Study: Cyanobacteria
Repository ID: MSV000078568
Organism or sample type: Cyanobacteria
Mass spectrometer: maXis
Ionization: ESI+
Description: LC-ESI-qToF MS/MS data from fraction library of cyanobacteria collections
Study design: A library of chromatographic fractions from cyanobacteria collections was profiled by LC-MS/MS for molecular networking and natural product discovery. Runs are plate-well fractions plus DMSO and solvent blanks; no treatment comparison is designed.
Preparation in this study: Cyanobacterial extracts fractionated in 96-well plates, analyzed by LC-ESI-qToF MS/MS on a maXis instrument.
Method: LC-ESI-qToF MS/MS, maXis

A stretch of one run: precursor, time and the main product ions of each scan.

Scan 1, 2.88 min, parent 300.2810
300.278 100
140.144 12
240.991 8
257.248 7
162.973 7
275.197 7
141.144 6
264.899 6
185.035 6
156.040 5

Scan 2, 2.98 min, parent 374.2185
374.216 100
216.084 15
347.204 10
249.038 10
354.987 10
223.132 10
274.136 10
372.246 9
94.068 9
163.153 9

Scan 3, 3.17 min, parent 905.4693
484.193 100
486.190 65
485.195 36
353.097 34
452.173 27
466.181 27
319.114 21
468.186 20
487.193 19
385.131 19

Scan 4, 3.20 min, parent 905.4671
484.195 100
486.191 68
485.201 52
452.165 33
353.098 21
466.184 21
487.195 20
385.121 17
435.155 17
372.117 14

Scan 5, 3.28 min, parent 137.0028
107.000 100
97.995 72
116.006 35
134.979 11
90.984 7
95.080 7
119.953 7
119.996 7
108.990 7
118.922 6

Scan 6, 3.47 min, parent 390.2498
372.236 100
373.243 24
374.235 12
145.102 7
225.161 6
167.068 5
142.082 5
129.073 5
341.682 5
105.071 4

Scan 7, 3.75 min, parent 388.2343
388.231 100
356.209 7
119.095 4
312.084 4
111.038 4
342.942 4
290.160 4
176.069 3
183.080 3
386.382 3

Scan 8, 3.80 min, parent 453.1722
453.167 100
211.063 10
413.259 10
99.098 10
328.902 9
193.157 9
323.238 8
167.065 8
346.159 8
181.087 8

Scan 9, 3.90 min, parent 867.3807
453.166 100
437.194 27
454.171 26
455.170 25
451.314 8
409.658 7
150.092 6
807.349 6
580.839 6
186.916 6

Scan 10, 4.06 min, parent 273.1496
273.146 100
167.071 18
197.024 12
213.135 11
271.125 10
257.929 10
123.116 10
189.137 10
233.001 9
158.963 9

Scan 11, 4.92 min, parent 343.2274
343.225 100
263.120 14
341.211 10
313.168 10
301.079 9
341.159 9
163.072 9
327.244 8
140.962 8
162.983 7

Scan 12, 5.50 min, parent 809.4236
436.173 100
438.171 57
355.116 46
437.177 28
357.112 25
321.129 24
439.178 13
323.129 11
311.124 9
309.127 9

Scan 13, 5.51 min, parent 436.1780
436.173 100
406.246 34
309.125 15
355.112 14
388.226 14
182.066 14
225.162 12
287.090 12
209.033 11
291.111 11

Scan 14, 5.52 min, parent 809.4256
436.174 100
355.116 51
438.172 47
357.115 31
437.176 26
309.127 16
439.178 13
323.126 11
356.115 10
321.126 10

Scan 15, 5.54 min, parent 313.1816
313.178 100
186.089 9
245.080 7
280.101 6
276.953 6
293.150 6
236.186 6
90.892 5
156.902 5
174.935 5

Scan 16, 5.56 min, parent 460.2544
460.249 100
350.246 4
282.187 4
415.203 3
120.040 2
351.243 2
453.020 2
188.103 2
456.138 2
159.118 2

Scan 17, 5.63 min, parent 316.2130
316.211 100
105.071 8
299.198 8
159.120 6
149.086 6
206.045 5
140.055 5
188.112 4
147.120 4
148.114 4

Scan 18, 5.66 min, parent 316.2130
316.210 100
240.988 5
314.181 3
152.050 3
188.139 3
232.897 3
95.086 3
157.074 3
162.977 3
120.081 3

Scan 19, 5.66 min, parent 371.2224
371.217 100
369.194 38
273.140 31
181.098 28
185.132 26
302.039 24
214.918 23
325.169 23
152.052 21
155.003 21

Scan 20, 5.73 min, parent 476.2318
429.229 100
430.234 94
336.223 74
175.093 57
367.255 57
380.256 48
216.153 44
431.240 40
192.077 37
368.258 34

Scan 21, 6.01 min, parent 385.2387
385.235 100
158.857 15
238.102 12
214.013 11
313.388 11
380.147 11
343.228 11
371.010 11
383.216 10
321.016 10

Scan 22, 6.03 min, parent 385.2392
385.236 100
383.215 15
122.063 7
133.070 7
344.173 7
343.214 7
345.227 7
255.916 6
219.107 6
235.132 6

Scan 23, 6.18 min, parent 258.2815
258.279 100
256.297 25
213.165 12
239.179 10
189.164 9
193.104 7
135.040 7
250.094 7
256.270 7
93.091 7

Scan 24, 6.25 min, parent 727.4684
727.462 100
492.423 4
385.232 4
301.147 4
234.093 3
432.187 3
310.156 3
341.165 3
333.168 3
419.211 3

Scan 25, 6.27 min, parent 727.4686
727.458 100
723.520 4
383.168 3
641.333 3
472.788 3
649.053 3
113.064 3
694.723 3
374.248 3
291.232 3

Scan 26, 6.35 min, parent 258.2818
258.278 100
119.084 11
155.090 8
134.108 7
179.961 7
194.104 7
162.929 7
231.158 7
234.992 7
256.265 7

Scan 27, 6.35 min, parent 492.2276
492.223 100
359.274 17
135.112 13
113.083 12
380.267 11
198.880 10
358.275 9
186.135 9
337.332 9
404.413 9

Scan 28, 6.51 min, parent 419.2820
419.278 100
388.232 13
356.210 4
389.229 4
390.145 3
275.126 3
338.187 3
339.131 3
370.220 2
293.139 2

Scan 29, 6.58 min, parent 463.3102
463.303 100
149.099 8
223.060 7
208.113 6
251.011 6
133.084 6
421.803 6
319.218 6
206.099 6
406.209 6

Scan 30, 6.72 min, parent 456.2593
456.255 100
431.210 14
453.305 10
151.046 10
275.127 10
368.220 9
179.060 9
202.061 9
269.024 9
255.079 9
